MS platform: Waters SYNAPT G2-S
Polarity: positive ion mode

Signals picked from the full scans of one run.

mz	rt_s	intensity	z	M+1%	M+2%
682.599	885	1.7e4	1	43	-
687.551	885	1.4e4	1	50	-
409.332	885	8.5e3	-	-	-
668.653	888	7.6e3	-	-	-
789.605	891	1.8e4	-	-	-
773.624	891	1.5e4	1	53	-
768.671	891	1.2e4	-	-	-
633.508	891	8.6e3	-	-	-
902.816	891	7.8e3	1	64	-
495.404	891	7.7e3	-	-	-
648.628	891	7.2e3	-	-	-
799.640	891	7.1e3	-	-	-
273.258	894	1.0e4	-	-	-
815.616	894	7.5e3	-	-	-
607.565	897	2.6e4	1	45	-
647.557	897	1.7e4	-	-	-
596.597	897	7.7e3	-	-	-
878.816	902	1.4e4	1	54	-
904.831	905	3.0e4	1	55	-
901.690	905	1.9e4	1	61	-
885.710	905	1.6e4	-	-	-
880.756	905	1.2e4	-	-	-
632.632	905	1.1e4	-	-	-
672.625	905	8.2e3	-	-	-
479.481	908	1.6e4	-	-	-
787.636	908	7.1e3	-	-	-
930.848	911	2.4e4	1	63	-
689.568	911	2.2e4	1	48	-
684.613	911	2.2e4	1	47	-
705.541	911	2.2e4	1	44	-
731.561	911	1.7e4	1	50	-
411.347	911	1.6e4	1	31	-
715.584	911	1.5e4	1	50	-
803.624	911	7.6e3	-	-	-
757.575	914	1.6e4	1	55	-
710.628	914	1.5e4	1	51	-
741.600	914	1.4e4	1	52	-
736.645	914	1.4e4	-	-	-
801.653	914	9.7e3	1	64	-
818.643	914	7.0e3	1	82	-
721.478	917	9.8e3	1	61	-
956.863	917	9.1e3	1	68	-
768.615	917	7.4e3	-	-	-
719.557	917	7.0e3	-	-	-
696.686	917	7.0e3	-	-	-
703.581	917	6.9e3	-	-	-
745.576	920	1.6e4	1	47	-
729.598	920	1.5e4	1	51	-
493.497	920	1.5e4	-	-	-
783.588	920	1.4e4	1	49	-
724.643	920	1.4e4	1	52	-
762.660	920	1.2e4	1	54	-
857.666	920	9.3e3	1	57	-
841.679	920	8.9e3	-	-	-
843.648	920	6.7e3	-	-	-
906.848	923	2.7e4	-	-	-
829.687	923	9.5e3	-	-	-
519.513	923	8.9e3	-	-	-
871.681	923	8.5e3	1	59	-
867.700	923	8.2e3	1	67	-
881.756	923	7.9e3	-	-	-
828.693	923	7.7e3	-	-	-
932.863	926	3.7e4	1	63	-
771.589	926	2.5e4	1	58	-
750.660	926	2.4e4	1	49	-
755.615	926	2.3e4	1	52	-
635.597	926	1.3e4	-	-	-
859.681	926	1.1e4	-	-	-
883.682	926	9.0e3	1	56	-
849.625	926	8.2e3	-	-	-
855.699	926	8.0e3	-	-	-
782.689	926	6.8e3	-	-	-
733.573	931	2.5e4	1	50	-
958.879	931	2.1e4	-	-	-
797.607	931	1.8e4	1	54	-
929.721	931	1.8e4	1	61	-
913.741	931	1.6e4	1	55	-
781.631	931	1.5e4	1	53	-
661.613	931	1.1e4	-	-	-
908.789	931	1.1e4	-	-	-
701.603	931	9.2e3	-	-	-
738.660	934	6.1e4	1	46	-
759.590	934	5.7e4	1	45	-
743.615	934	5.4e4	1	49	-
712.645	934	2.9e4	1	47	-
717.598	934	2.6e4	1	49	-
439.377	934	2.0e4	1	28	-
776.676	934	1.7e4	1	56	-
465.393	934	1.4e4	-	-	-
869.711	934	1.0e4	-	-	-
796.705	934	8.2e3	-	-	-
1129.317	937	2.9e5	1	100	60
1128.317	937	2.5e5	-	-	-
764.676	937	1.3e5	1	46	-
785.605	937	1.0e5	1	47	-
769.631	937	9.4e4	1	47	-
533.530	937	6.8e4	1	35	-
649.613	937	1.8e4	1	43	-
842.705	937	1.4e4	-	-	-
843.700	937	1.3e4	1	51	41
255.232	937	1.3e4	-	-	-
863.641	937	1.2e4	1	59	-
227.200	937	8.2e3	-	-	-
565.483	937	7.2e3	-	-	-
507.513	940	3.7e4	-	-	-
726.660	940	2.7e4	1	51	-
731.613	940	2.5e4	1	50	-
747.588	940	2.2e4	1	47	-
453.394	940	1.3e4	-	-	-
491.410	940	1.0e4	-	-	-
680.690	940	9.9e3	-	-	-
895.730	940	8.0e3	-	-	-
790.692	943	8.9e4	1	50	-
773.606	943	8.4e4	1	45	-
811.621	943	6.8e4	1	49	-
795.646	943	6.3e4	1	51	-
934.879	943	2.1e4	-	-	-
559.544	943	1.3e4	1	43	-
675.628	943	1.2e4	-	-	-
911.708	943	6.9e3	-	-	-
715.618	943	6.7e3	-	-	-
752.676	946	1.1e5	1	47	-
757.631	946	8.5e4	1	49	-
519.441	946	6.2e4	1	34	-
479.409	946	1.9e4	1	32	-
960.894	946	1.6e4	-	-	-
877.659	946	1.2e4	1	51	-
861.681	946	8.7e3	-	-	-
887.709	946	7.8e3	-	-	-
778.691	949	2.4e5	1	43	-
783.648	949	1.6e5	1	49	-
799.622	949	1.5e5	1	46	-
663.628	949	3.5e4	1	47	-
816.706	949	3.1e4	1	55	-
837.637	949	2.3e4	1	54	-
894.754	949	2.1e4	-	-	-
821.663	949	2.1e4	1	50	-
856.722	949	1.5e4	1	76	38
545.456	949	1.4e4	1	38	-
703.621	949	1.3e4	-	-	-
899.711	949	1.3e4	-	-	-
505.425	949	1.2e4	-	-	-
810.721	949	1.0e4	-	-	-
425.399	949	1.0e4	-	-	-
439.414	949	7.4e3	-	-	-
897.742	949	6.9e3	-	-	-
788.894	952	2.3e5	1	56	-
507.441	952	1.5e5	-	-	-
804.707	952	1.4e5	1	49	-
740.675	952	1.0e5	1	48	-
825.637	952	8.4e4	1	49	-
745.631	952	8.4e4	1	45	13
809.662	952	7.9e4	1	50	-
761.605	952	7.1e4	1	46	17
521.529	952	2.2e4	1	41	-
547.544	952	1.5e4	1	43	-
831.651	952	1.4e4	1	70	-
430.090	952	1.2e4	-	-	-
1079.867	952	9.4e3	1	73	-
766.692	955	4.4e5	1	47	-
771.647	955	3.2e5	1	45	-
787.621	955	3.1e5	1	42	-
493.425	955	1.0e5	1	29	-
533.456	955	7.5e4	1	33	-
467.409	955	5.5e4	1	32	-
689.644	955	1.6e4	-	-	-
845.666	955	9.6e3	1	55	98
824.739	955	8.9e3	-	-	-
409.382	955	6.8e3	-	-	-
792.708	959	1.1e6	1	45	-
797.663	959	5.3e5	1	43	-
813.637	959	4.7e5	1	47	-
830.721	959	3.3e4	1	55	-
677.644	959	2.5e4	1	46	-
977.799	959	2.4e4	1	60	-
851.652	959	2.0e4	-	-	-
835.678	959	1.7e4	-	-	-
993.763	959	1.1e4	1	63	-
367.334	959	1.1e4	-	-	-
873.698	959	8.0e3	-	-	-
453.430	959	7.8e3	-	-	-
839.653	963	2.3e5	1	51	-
823.679	963	2.2e5	1	51	-
754.692	963	1.7e5	1	46	12
759.647	963	9.7e4	1	51	13
481.425	963	8.4e4	1	31	-
775.620	963	8.3e4	1	47	18
356.071	963	1.3e4	-	-	-
503.107	963	1.3e4	-	-	-
703.660	963	1.2e4	-	-	-
780.707	966	9.2e5	1	42	-
818.723	966	5.5e5	1	47	-
785.663	966	3.9e5	1	49	-
547.472	966	3.8e5	1	32	-
801.637	966	3.4e5	1	43	-
896.770	966	1.1e5	-	-	-
917.700	966	5.4e4	-	-	-
535.544	966	5.3e4	1	40	-
561.560	966	5.2e4	1	41	-
901.725	966	4.3e4	-	-	-
891.678	966	1.9e4	1	58	-
919.704	966	1.6e4	1	51	-
884.755	966	1.2e4	1	66	-
905.688	966	1.1e4	1	59	-
357.068	966	8.0e3	-	-	-
806.723	969	1.1e6	1	44	-
509.456	969	5.4e5	1	28	4
811.678	969	4.8e5	1	46	-
827.653	969	4.3e5	1	49	-
844.739	969	1.4e5	1	56	-
865.667	969	6.1e4	1	55	-
849.693	969	5.6e4	1	57	-
508.444	969	4.4e4	-	-	-
870.753	969	4.2e4	1	61	-
898.774	969	2.7e4	1	46	-
965.838	969	1.8e4	1	63	-
875.707	969	1.8e4	1	64	-
587.575	969	1.3e4	-	-	-
479.446	969	9.2e3	-	-	-
838.752	969	6.8e3	-	-	-
535.473	972	6.8e5	1	32	-
853.668	972	1.7e5	1	52	-
837.694	972	1.7e5	1	50	-
691.660	972	2.5e4	1	49	-
717.676	972	1.1e4	-	-	-
559.472	972	9.2e3	-	-	-
1107.899	972	8.9e3	-	-	-
467.446	972	7.8e3	-	-	-
768.707	975	4.8e5	1	44	10
832.739	975	4.3e5	1	51	-
495.441	975	3.9e5	1	30	5
773.662	975	2.1e5	1	45	11
789.637	975	1.7e5	1	47	16
561.488	975	1.7e5	1	35	-
341.018	975	1.0e4	-	-	-
794.723	978	2.3e6	1	48	-
799.677	978	7.6e5	1	47	-
521.457	978	6.6e5	1	31	-
815.652	978	6.3e5	1	46	16
858.755	978	7.0e4	1	58	-
1005.830	978	5.7e4	1	59	20
879.684	978	2.6e4	1	55	-
863.710	978	2.5e4	1	59	-
549.559	978	2.2e4	1	50	-
1021.803	978	2.1e4	1	61	-
575.576	978	1.4e4	1	42	-
709.598	978	1.4e4	-	-	-
885.769	978	9.7e3	-	-	-
864.780	978	7.8e3	-	-	-
820.738	981	2.8e6	1	46	-
825.695	981	8.4e5	1	47	-
841.668	981	8.0e5	1	48	-
898.786	981	3.8e5	1	55	-
867.683	981	3.2e5	1	48	-
919.716	981	1.1e5	1	56	-
903.741	981	9.5e4	-	-	-
599.503	981	6.0e4	1	39	-
881.758	981	5.4e4	1	64	-
311.258	981	5.2e4	1	18	-
573.487	981	5.0e4	1	40	-
285.242	981	3.0e4	1	19	-
237.222	981	1.3e4	-	-	-
705.675	981	1.2e4	-	-	-
857.745	981	7.5e3	-	-	-
846.753	984	1.0e6	1	54	-
782.723	984	8.3e5	1	45	10
872.769	984	3.2e5	1	53	-
851.710	984	3.0e5	1	53	-
787.678	984	2.6e5	1	46	11
803.652	984	2.1e5	1	45	16
877.725	984	9.0e4	1	54	-
893.699	984	8.8e4	1	56	-
219.211	984	1.1e4	-	-	-
481.461	984	1.1e4	-	-	-
337.273	984	7.8e3	-	-	-
834.755	988	2.2e6	1	49	-
808.739	988	1.9e6	1	53	-
855.684	988	6.9e5	1	48	-
839.710	988	6.2e5	1	49	-
813.694	988	5.7e5	1	47	-
829.669	988	5.5e5	1	46	16
299.258	988	4.0e4	1	18	-
993.869	988	1.5e4	-	-	-
507.477	988	9.8e3	-	-	-
860.770	991	5.7e5	1	56	-
801.694	991	3.8e5	1	48	11
817.668	991	3.3e5	1	47	16
881.700	991	1.6e5	1	53	-
865.726	991	1.5e5	1	53	-
589.592	991	4.8e4	1	41	-
563.576	991	3.9e4	-	-	-
863.780	991	1.7e4	-	-	-
495.477	991	1.4e4	-	-	-
587.503	991	1.4e4	1	40	-
325.274	991	1.3e4	-	-	-
493.462	991	1.2e4	-	-	-
924.802	991	9.2e3	-	-	-
822.754	995	3.6e6	1	50	-
796.738	995	1.5e6	1	45	9
523.471	995	1.5e6	1	29	4
843.684	995	9.0e5	1	46	-
827.710	995	8.9e5	1	53	-
886.786	995	6.4e4	1	57	-
1033.861	995	4.7e4	1	65	24
653.571	995	3.7e4	-	-	-
932.796	995	3.7e4	-	-	-
947.764	995	3.7e4	-	-	-
846.691	995	3.5e4	1	24	-
891.801	995	3.1e4	-	-	-
907.716	995	1.9e4	1	62	-
891.741	995	1.7e4	1	64	-
1049.834	995	1.6e4	1	63	-
848.771	998	3.7e6	1	56	-
549.488	998	1.7e6	1	33	-
874.786	998	1.5e6	1	53	-
900.801	998	8.2e5	1	56	-
853.725	998	7.9e5	1	52	-
869.700	998	7.9e5	1	50	-
575.502	998	7.2e5	1	32	-
601.519	998	2.9e5	1	35	-
895.714	998	2.8e5	1	52	-
921.731	998	1.8e5	1	52	-
313.273	998	1.6e5	1	17	-
905.756	998	1.6e5	1	53	-
912.801	998	1.1e4	-	-	-
263.237	998	8.9e3	-	-	-
810.755	1001	1.2e6	1	50	11
815.710	1001	3.8e5	1	46	12
831.683	1001	3.2e5	1	48	16
879.742	1001	2.8e5	1	52	-
339.289	1001	6.5e4	1	22	-
603.606	1001	9.1e3	-	-	-
135.117	1001	6.9e3	-	-	-
836.770	1004	2.9e6	1	49	-
537.488	1004	1.6e6	1	30	4
563.503	1004	1.1e6	1	30	-
857.699	1004	8.2e5	1	47	-
841.725	1004	7.9e5	1	51	-
839.780	1004	5.1e4	-	-	-
860.706	1004	3.1e4	-	-	-
327.289	1004	2.7e4	1	22	-
577.590	1004	2.3e4	-	-	-
509.491	1004	8.3e3	-	-	-
245.226	1004	7.1e3	-	-	-
862.785	1007	1.6e6	1	54	-
867.741	1007	4.0e5	1	50	-
883.714	1007	3.7e5	1	51	-
888.801	1007	2.6e5	1	56	-
589.518	1007	1.3e5	1	37	-
909.731	1007	7.3e4	1	57	-
893.756	1007	7.2e4	1	60	-
926.817	1007	3.0e4	1	66	-
535.508	1007	1.6e4	-	-	-
829.725	1010	5.2e5	1	46	11
845.699	1010	4.5e5	1	49	16
914.817	1010	3.6e4	1	62	-
617.623	1010	3.2e4	-	-	-
521.492	1010	8.9e3	-	-	-
615.534	1010	8.6e3	-	-	-
850.785	1013	4.0e6	1	54	-
551.503	1013	3.8e6	1	33	4
876.801	1013	2.8e6	1	52	-
577.519	1013	2.5e6	1	34	-
824.770	1013	2.2e6	1	52	11
902.817	1013	2.0e6	1	60	14
603.535	1013	1.6e6	1	34	-
855.741	1013	8.7e5	1	48	-
871.714	1013	7.8e5	1	48	-
881.756	1013	5.5e5	1	49	-
897.731	1013	5.0e5	1	52	-
923.746	1013	4.1e5	1	53	-
907.772	1013	3.9e5	1	53	-
959.824	1013	5.6e4	-	-	-
591.607	1013	4.2e4	-	-	-
653.571	1013	3.6e4	-	-	-
265.253	1013	2.8e4	-	-	-
341.305	1013	2.7e4	-	-	-
247.242	1013	1.1e4	-	-	-
838.785	1017	9.8e5	1	51	11
928.833	1017	6.8e4	1	61	-
629.550	1017	2.4e4	1	47	-
864.801	1020	1.2e6	1	53	-
565.518	1020	8.5e5	1	32	5
890.817	1020	4.3e5	1	51	-
869.756	1020	3.7e5	1	55	-
885.730	1020	3.5e5	1	52	-
591.535	1020	3.1e5	1	36	-
843.740	1020	3.1e5	1	51	13
859.715	1020	2.9e5	1	45	16
911.746	1020	1.2e5	1	56	-
895.771	1020	1.2e5	1	62	-
949.761	1020	2.1e4	-	-	-
954.850	1020	1.6e4	-	-	-
369.351	1023	2.4e5	1	25	3
916.832	1023	8.9e4	1	57	-
563.540	1023	5.6e4	1	40	-
937.762	1023	3.4e4	-	-	-
589.554	1023	3.2e4	-	-	-
921.788	1023	3.0e4	-	-	-
617.550	1023	2.9e4	1	45	-
